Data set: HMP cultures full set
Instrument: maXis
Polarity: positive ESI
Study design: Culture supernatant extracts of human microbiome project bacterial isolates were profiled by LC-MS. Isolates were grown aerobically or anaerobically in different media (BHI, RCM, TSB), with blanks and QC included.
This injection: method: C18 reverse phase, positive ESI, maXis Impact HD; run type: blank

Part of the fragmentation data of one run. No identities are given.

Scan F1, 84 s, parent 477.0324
strong (>30%): 229.0537 248.9810
medium (5-30%): 213.9579 150.9929 167.9894 149.9850 230.0564 157.0247 477.0336 86.0514
weak (<5%): 249.9818

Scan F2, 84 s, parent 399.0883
strong (>30%): 187.0234
medium (5-30%): 185.0820 86.0517 213.0648 188.0257
weak (<5%): 229.0532

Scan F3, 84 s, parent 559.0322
strong (>30%): 244.0217
medium (5-30%): 245.0246 147.0079 559.0316 86.0510
weak (<5%): 129.9896 357.0591

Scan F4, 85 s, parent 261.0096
strong (>30%): 261.0092 106.9956 136.0116
medium (5-30%): 154.0028 120.0223 157.0625 155.0111 86.0507 116.0158 244.0552 113.0155 233.0269 118.9923
weak (<5%): 108.0001 129.0416 156.0099 98.0130 146.9769 171.0321 189.0246 110.0206 185.0478

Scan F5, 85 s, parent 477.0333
strong (>30%): 229.0538 248.9810
medium (5-30%): 213.9582 150.9932 230.0562 167.9887 157.0242 149.9858 477.0346
weak (<5%): 249.9836

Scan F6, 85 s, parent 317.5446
strong (>30%): 136.0120 129.0410 244.0225 286.0417
medium (5-30%): 84.0368 227.0037 129.9890 147.0083 173.0518 116.0138 83.9993 244.0591 91.0080 292.0404 118.9916 102.0043 147.9912 137.0161 86.0518 300.0407 256.0508 309.0359

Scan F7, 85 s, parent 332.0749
strong (>30%): 187.0601 215.0441
medium (5-30%): 86.0513 188.0638 101.0199 83.9997 142.0553 216.0450
weak (<5%): 187.9869 231.0694 211.0139

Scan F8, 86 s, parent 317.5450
strong (>30%): 136.0125 129.0409 244.0233 84.0367
medium (5-30%): 91.0073 84.0001 147.0084 118.9909 286.0407 227.0049 129.9887 292.0400 147.9930 102.0039 300.0398 137.0135 146.9751 256.0545 116.0151 244.0585 309.0350 173.0489

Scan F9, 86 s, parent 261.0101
strong (>30%): 261.0096 136.0121 86.0513 120.0232 106.9964
medium (5-30%): 157.0615 154.0042 244.0573 116.0152 113.0157 155.0096 110.0164 233.0283 98.0119 84.0351 102.0038 118.9900 253.0182 235.0489 147.0458 171.0394 188.0188

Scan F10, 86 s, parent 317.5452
strong (>30%): 136.0121 244.0232 129.0414
medium (5-30%): 227.0037 147.0087 292.0400 286.0419 129.9890 84.0370 84.0002 118.9919 102.0043 91.0075 256.0547 146.9764 116.0147 173.0521 244.0580 137.0155 295.0432 245.0253 309.0349

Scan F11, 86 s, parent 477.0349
strong (>30%): 229.0545 248.9821
medium (5-30%): 213.9591 150.9931 157.0250 230.0564 167.9891 149.9858 477.0332
weak (<5%): 413.0627 249.9856

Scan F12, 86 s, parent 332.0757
strong (>30%): 187.0609 86.0514
medium (5-30%): 215.0447 188.0632 142.0564 101.0196 84.0006 267.0215

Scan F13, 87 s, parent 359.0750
strong (>30%): 116.0141 129.0408 86.0515 110.0163 189.0381 289.0346
medium (5-30%): 84.0367 171.0346 270.0640 227.0026 83.9995 157.0251 246.0378 176.0385 359.0732 303.0238 199.0925 156.0075 243.0293 305.0396 225.0594 229.0563

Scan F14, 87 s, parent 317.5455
strong (>30%): 136.0122 244.0230 129.0415
medium (5-30%): 227.0036 84.0365 292.0400 147.0085 286.0421 129.9891 84.0003 118.9920 256.0556 146.9760 102.0034 137.0147 91.0077 275.0216 116.0145 173.0505 309.0375 244.0566 245.0250

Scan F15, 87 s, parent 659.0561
strong (>30%): 659.0562
medium (5-30%): 389.9943 512.0660 642.0382 257.9951 243.0040 384.0597 132.0139 171.0339 275.9992 86.0524 129.0398 354.9732 87.0104
weak (<5%): 225.9818 208.9635 495.0503 258.9842 337.9556 489.0203 246.9628 372.9763

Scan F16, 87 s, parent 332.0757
strong (>30%): 187.0607 215.0453
medium (5-30%): 86.0509 188.0627 267.0245 315.9947 84.9839 101.0204 83.9995 216.0463
weak (<5%): 231.0671 332.0746 187.9867 211.0155 312.0199

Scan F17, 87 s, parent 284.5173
strong (>30%): 110.0171 125.9949 227.0139 98.0107
medium (5-30%): 86.0520 164.9889 116.0165 137.0059 253.0228 84.0007 143.9981 143.0525 120.0230 222.0043 240.0112 209.0086 90.0084 165.9862 138.0047 84.0369 192.9728 251.0415

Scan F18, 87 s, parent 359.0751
strong (>30%): 116.0147 110.0176 86.0515 129.0421
medium (5-30%): 289.0339 84.0365 189.0400 171.0357 227.0031 84.0002 303.0250 157.0267 229.0570 253.0192 199.0918 226.0198 246.0406 270.0681 241.0483 352.0262 176.0403 199.0214

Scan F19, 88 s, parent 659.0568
strong (>30%): 659.0561
medium (5-30%): 389.9954 512.0668 642.0365 384.0607
weak (<5%): 275.9993 171.0355 129.0416 243.0035 495.0481 86.0520 132.0151 257.9967 643.0381 372.9761 225.9831 258.9805 641.0562 513.0667 354.9735 87.0100 240.9767

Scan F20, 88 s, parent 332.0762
strong (>30%): 187.0610 86.0515
medium (5-30%): 215.0450 267.0262 102.0039 84.0012 211.0136 188.0635 129.0431
weak (<5%): 141.0364 142.0586 231.0674 312.0178

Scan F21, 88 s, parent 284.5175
strong (>30%): 110.0183 125.9952 227.0162 86.0517 116.0141 251.0427
medium (5-30%): 98.0114 137.0062 164.9914 192.9745 143.0532 194.0220 143.9992 209.0136 226.0189 253.0235 136.0146 222.0074 111.0205 117.0182 84.0025 267.0191

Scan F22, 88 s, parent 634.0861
strong (>30%): 634.0865 244.0228 129.0412
medium (5-30%): 344.0342 147.0082 136.0123 391.0655 256.0550 245.0236 227.0036 343.0511 129.9894 631.0265 431.0294 292.0391 345.0342 86.0518 399.0555 84.0375 392.0677 199.0211 300.0245

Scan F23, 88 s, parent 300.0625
strong (>30%): 116.0149 157.0620 86.0511
medium (5-30%): 185.0468 110.0189 129.0425 130.0280
weak (<5%): 102.0043 156.0102 205.0108 117.0126

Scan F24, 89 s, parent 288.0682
strong (>30%): 143.0517 86.0517
medium (5-30%): 171.0365 118.0302 116.0168 120.0240 75.0144 172.0424
weak (<5%): 84.0014 144.0523

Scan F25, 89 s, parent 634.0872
strong (>30%): 244.0236 634.0871 129.0420 344.0357
medium (5-30%): 147.0087 227.0032 391.0663 136.0131 343.0533 245.0272 631.0248 292.0386 84.0361 199.0208 86.0514 256.0520 431.0283 129.9884 229.0190 186.9881 632.0271 173.0139

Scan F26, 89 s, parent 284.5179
strong (>30%): 110.0180 86.0523 125.9943 227.0135 116.0155
medium (5-30%): 143.0491 137.0075 143.9964 129.0400 208.0180 83.9988 164.9923 251.0364 253.0197 192.9786 102.0015 228.0167 187.0222 267.0180 98.0117 181.0239 157.0594

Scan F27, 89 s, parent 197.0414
strong (>30%): 197.0414
medium (5-30%): 169.0575 154.0023 124.0534
weak (<5%): 141.0731 100.0259 170.0614 155.0076 152.9977 172.9769 171.0707 127.0251 180.0497 180.0204 115.0031 98.0118 111.0251 152.9784 172.0443 125.0507 84.0151 162.0311

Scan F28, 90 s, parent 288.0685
strong (>30%): 143.0525 86.0521 171.0372
medium (5-30%): 144.0540 118.0286 116.0144 75.0144 172.0393
weak (<5%): 84.0008

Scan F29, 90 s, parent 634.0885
strong (>30%): 244.0235 634.0882 344.0365 129.0421
medium (5-30%): 391.0662 147.0090 245.0251 227.0038 136.0132 431.0311 292.0402 631.0298 343.0511 84.0360 345.0403 129.9907 632.0338 256.0545 229.0185 199.0218
weak (<5%): 514.0000 157.0262

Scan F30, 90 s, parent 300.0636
strong (>30%): 116.0145 86.0522 157.0621
medium (5-30%): 185.0463 225.0279 110.0170 283.9792 197.0403 112.0243 130.0028 261.0091
weak (<5%): 117.0231 187.0229

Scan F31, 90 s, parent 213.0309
strong (>30%): 213.0290
medium (5-30%): 116.0153 117.0165 187.0386
weak (<5%): 142.0507 185.9833 114.0703 183.0281 175.9662 143.9980 176.9738 211.0502 118.9898 136.0143 188.9849 83.9971 146.0669 199.0214

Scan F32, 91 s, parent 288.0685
strong (>30%): 143.0520 86.0519
medium (5-30%): 171.0368 116.0159 144.0560 75.0146 118.0300 120.0231
weak (<5%): 172.0417 87.0553

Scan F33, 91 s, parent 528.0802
strong (>30%): 528.0798 312.0587 217.0243 318.0307 183.0676
medium (5-30%): 265.0407 211.0518 341.0741 313.0616 86.0521 510.0727 319.0327 166.0123 218.0254 199.0197 525.1234 244.0251 244.0590 266.0450 184.0698 268.0491
weak (<5%): 300.0256

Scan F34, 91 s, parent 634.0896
strong (>30%): 634.0886 244.0238 129.0420 344.0358
medium (5-30%): 147.0092 227.0050 391.0694 631.0258 136.0130 343.0516 245.0272 199.0208 292.0408 431.0298 129.9898 632.0187 86.0531 84.0355 256.0564 345.0390 229.0205
weak (<5%): 373.0666

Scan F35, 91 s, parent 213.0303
strong (>30%): 213.0288 116.0143
medium (5-30%): 191.0424 161.9371 176.9738
weak (<5%): 196.0036 171.0360 84.9158 135.0275 177.9792 146.9593 207.0351 121.9854 126.9747 110.0429 129.0557 184.0703 171.8730

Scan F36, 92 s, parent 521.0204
strong (>30%): 261.0116
medium (5-30%): 136.0125 262.0147 265.0402 155.0099
weak (<5%): 154.0033 106.9962

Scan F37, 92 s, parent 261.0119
strong (>30%): 261.0119 136.0132
medium (5-30%): 106.9971 155.0116 154.0040 233.0278 98.0116
weak (<5%): 120.0238 116.0147 137.0159 157.0632 86.0527 113.0172 146.9770 91.0082 118.9940 244.0611

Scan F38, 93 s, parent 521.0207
strong (>30%): 261.0113
medium (5-30%): 136.0120 262.0138 265.0409 106.9963 155.0114 154.0055

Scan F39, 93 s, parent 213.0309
strong (>30%): 213.0317 116.0172
medium (5-30%): 167.9762 139.0594 117.0191 157.0634
weak (<5%): 143.9337 94.9975 166.0217 128.0251 129.0452 86.0154 110.0196 156.0057 185.0604 169.0618 115.9915 126.0163 144.0048

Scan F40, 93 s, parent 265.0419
strong (>30%): 166.0124 120.0243 265.0409
medium (5-30%): 86.0525 116.0159 121.0266 157.0643 167.0148 244.0620
weak (<5%): 183.0683

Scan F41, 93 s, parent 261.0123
strong (>30%): 261.0120 136.0132
medium (5-30%): 106.9975 155.0118 120.0238 154.0040 86.0521 98.0119 233.0275 116.0154 157.0646
weak (<5%): 137.0182 244.0630 146.9769 113.0168 188.0251 118.9927 91.0095 152.9954 84.0373 219.0156

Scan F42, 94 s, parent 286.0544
strong (>30%): 116.0157 143.0533
medium (5-30%): 86.0525 129.0412 157.0281 171.0395 257.0310 117.0200 110.0185
weak (<5%): 84.0022

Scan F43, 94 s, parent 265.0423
strong (>30%): 120.0236 166.0134 86.0519 265.0414 157.0648 116.0146
medium (5-30%): 121.0256 117.0187 244.0657 147.0480 167.0176 84.0376 158.0674 245.0603 130.0243 263.0238 101.0577 110.0186 183.0725 103.0041 227.0177 131.0304

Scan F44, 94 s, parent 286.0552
strong (>30%): 116.0151 143.0523 86.0522
medium (5-30%): 129.0428 171.0359 117.0188 132.0408 257.0369 84.0006 157.0262 144.0536 84.0377 87.0555

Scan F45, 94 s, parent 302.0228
strong (>30%): 302.0217 116.0163 157.0630 86.0517
medium (5-30%): 185.0491 205.0077 187.9880 158.0455 145.9936 197.0417 142.0208 158.0670
weak (<5%): 117.0150 130.0064 169.9831 229.0528 256.0355 159.0212 261.0180 110.0214 115.0002 87.0580

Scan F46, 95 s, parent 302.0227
strong (>30%): 302.0226 157.0635 116.0154
medium (5-30%): 205.0077 86.0525 185.0471 187.9898 158.0662 158.0458
weak (<5%): 145.9963 117.0178 206.0122 197.0439 256.0340 84.0370 142.0247 84.0005 188.9924 115.0318 159.0224

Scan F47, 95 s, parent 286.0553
strong (>30%): 116.0156 143.0531 86.0521
medium (5-30%): 129.0420 171.0376 132.0421 118.0340 117.0193
weak (<5%): 157.0268 110.0177

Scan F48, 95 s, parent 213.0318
strong (>30%): 213.0322
medium (5-30%): 116.0169 86.0532 167.0044
weak (<5%): 114.0400 143.9376 186.0364 84.0365 129.0391 116.9999 125.0077 110.0180 168.9840 176.9780 129.9829 156.0314 201.0154 194.9884

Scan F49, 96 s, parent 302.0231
strong (>30%): 302.0224 157.0638 86.0527 116.0155 185.0465
medium (5-30%): 205.0078 187.9875 158.0662 197.0415
weak (<5%): 231.0742 125.0120 117.0186 118.0287 87.0554

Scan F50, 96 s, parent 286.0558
strong (>30%): 116.0155 143.0532 86.0527
medium (5-30%): 171.0364 117.0197 129.0418 157.0282 144.0586
weak (<5%): 84.0009

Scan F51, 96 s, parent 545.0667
strong (>30%): 244.0250
medium (5-30%): 86.0525 300.0286 247.0240 147.0108 345.0337 399.0587 245.0256 186.9895 357.0617 545.0729 159.0049
weak (<5%): 302.0425 169.0576 129.9888 213.0683 147.9926 272.0452 84.0011

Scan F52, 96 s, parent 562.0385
strong (>30%): 562.0403 347.9949 296.0706 86.0531 173.0526 197.0434 248.9656 215.0454 429.0565
medium (5-30%): 215.0119 187.0627 448.9998 187.0268 348.9991 297.0803 142.0589 133.9838 201.0369 314.0737 544.0366 152.0390 213.0369

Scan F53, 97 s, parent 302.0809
strong (>30%): 157.0638 86.0526 185.0476
medium (5-30%): 116.0155 158.0664
weak (<5%): 231.0722 205.0100

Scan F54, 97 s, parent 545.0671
strong (>30%): 244.0254 86.0526
medium (5-30%): 300.0295 247.0238 147.0103 399.0593 186.9897 245.0277 545.0638 345.0329 543.0568 159.0052 357.0652 302.0446 129.9918 301.0322 360.0633
weak (<5%): 230.0153 400.0607 213.0688 284.0423 226.0204

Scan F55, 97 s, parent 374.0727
strong (>30%): 86.0526 199.0945 227.0785
medium (5-30%): 261.0336 136.0137 147.9930 197.0420 279.0159 200.0973 129.0434 228.0796 201.0357 244.0237 87.0575 128.0481
weak (<5%): 102.0046 83.9999 374.0753 147.0069 230.0553

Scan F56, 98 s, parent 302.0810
strong (>30%): 157.0640 86.0526 185.0480
medium (5-30%): 158.0663 116.0159 231.0735
weak (<5%): 118.0312

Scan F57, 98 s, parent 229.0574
strong (>30%): 229.0574
medium (5-30%): 183.0683 86.0512
weak (<5%): 158.0298 114.0381 144.0145 116.0165 84.0007 95.0055 211.0524 145.0002 156.0094 168.0087 153.9887 112.0600 98.0532 213.9894 157.0629 181.0004 183.0299 187.0443 211.0168

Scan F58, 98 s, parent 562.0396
strong (>30%): 562.0396 347.9946 296.0733 173.0528 86.0525 215.0468 197.0448
medium (5-30%): 429.0591 449.0013 248.9653 215.0092 213.0323 187.0633 314.0767 297.0749 133.9841 187.0249 348.9986 142.0582 430.0603 244.0243 201.0369

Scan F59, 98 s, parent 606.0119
strong (>30%): 474.9702 606.0119 244.9728 203.0156 345.9817 230.9988 376.0150 216.9895 140.0074
medium (5-30%): 446.9860 102.0052 180.9843 132.0414 475.9749 243.0310 185.0480 198.9852 197.0429 84.0011 588.0059 358.0130 185.0128

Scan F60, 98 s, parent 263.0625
strong (>30%): 120.0251 116.0158 157.0639 86.0524 244.0611
medium (5-30%): 171.0369 84.0377 121.0276 136.0141 87.0534 185.0498 245.0687 117.0180 158.0644 147.0468 244.9882
weak (<5%): 84.0023 202.9927 130.0323

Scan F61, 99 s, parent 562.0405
strong (>30%): 562.0402 296.0748 347.9952 215.0484 86.0527 173.0525 213.0329 197.0426 429.0583 449.0046
medium (5-30%): 215.0099 248.9656 187.0619 314.0784 297.0750 201.0371 348.9986 187.0269 544.0357 142.0577 316.0210 133.9846

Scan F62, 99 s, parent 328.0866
strong (>30%): 116.0163 185.0844 213.0686 86.0527
medium (5-30%): 229.0600 186.0851 117.0197
weak (<5%): 214.0738

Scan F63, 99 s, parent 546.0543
strong (>30%): 300.0299 86.0528 247.0248 244.0244 399.0587
medium (5-30%): 186.9900 159.0064 147.9958 215.0496 371.0775 272.0469 185.0855 360.0651 102.0050 213.0669 141.0003 316.0543 546.0520 301.0342 543.0826 147.0096 245.0872
